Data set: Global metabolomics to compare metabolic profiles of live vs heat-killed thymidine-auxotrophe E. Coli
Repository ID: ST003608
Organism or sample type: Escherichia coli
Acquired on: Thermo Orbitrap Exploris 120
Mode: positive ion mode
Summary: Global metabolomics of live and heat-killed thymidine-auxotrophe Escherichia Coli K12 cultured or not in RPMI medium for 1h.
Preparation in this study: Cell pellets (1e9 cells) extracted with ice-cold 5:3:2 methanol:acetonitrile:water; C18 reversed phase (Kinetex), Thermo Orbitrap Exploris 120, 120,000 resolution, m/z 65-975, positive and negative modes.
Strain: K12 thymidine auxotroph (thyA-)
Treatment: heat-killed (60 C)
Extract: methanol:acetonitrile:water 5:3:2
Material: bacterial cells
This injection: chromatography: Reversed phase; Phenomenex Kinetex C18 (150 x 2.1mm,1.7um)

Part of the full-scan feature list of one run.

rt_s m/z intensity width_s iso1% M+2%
178 749.536 3.6e4 7 - -
178 448.291 3.5e4 9 - -
178 681.343 6.2e4 2 66 -
178 732.480 3.8e4 4 61 -
178 218.104 3.6e4 11 - -
178 584.473 6.3e4 2 - -
178 113.519 4.1e4 4 - -
178 539.311 4.0e4 3 - -
178 206.104 3.4e4 3 - -
179 753.489 1.1e5 5 - -
179 748.534 9.7e4 8 - -
179 540.447 9.3e4 2 - -
179 431.384 4.0e4 2 - -
179 108.056 4.0e4 12 - -
179 214.108 3.8e4 10 - -
179 409.312 3.5e4 3 - -
180 228.196 1.3e5 2 - -
180 244.191 9.2e4 2 - -
180 200.093 8.0e4 7 - -
180 76.835 4.3e4 16 - -
180 209.154 3.5e4 2 - -
180 140.118 1.4e5 3 - -
180 496.421 9.1e4 2 31 -
180 155.118 5.0e4 6 - -
180 501.376 4.8e4 1 - -
180 135.079 4.7e4 9 - -
180 147.067 4.1e4 2 - -
180 423.287 4.1e4 2 - -
180 792.430 4.0e4 12 - -
180 129.122 3.6e4 6 - -
180 714.214 6.5e4 6 - -
180 110.522 5.8e4 4 - -
180 113.519 4.1e4 7 - -
180 617.459 3.6e4 5 - -
180 373.717 4.2e4 8 - -
180 100.059 4.1e4 5 - -
181 113.017 3.7e5 37 - -
181 452.395 6.4e4 2 - -
181 457.350 6.0e4 2 - -
181 394.230 4.4e4 6 55 -
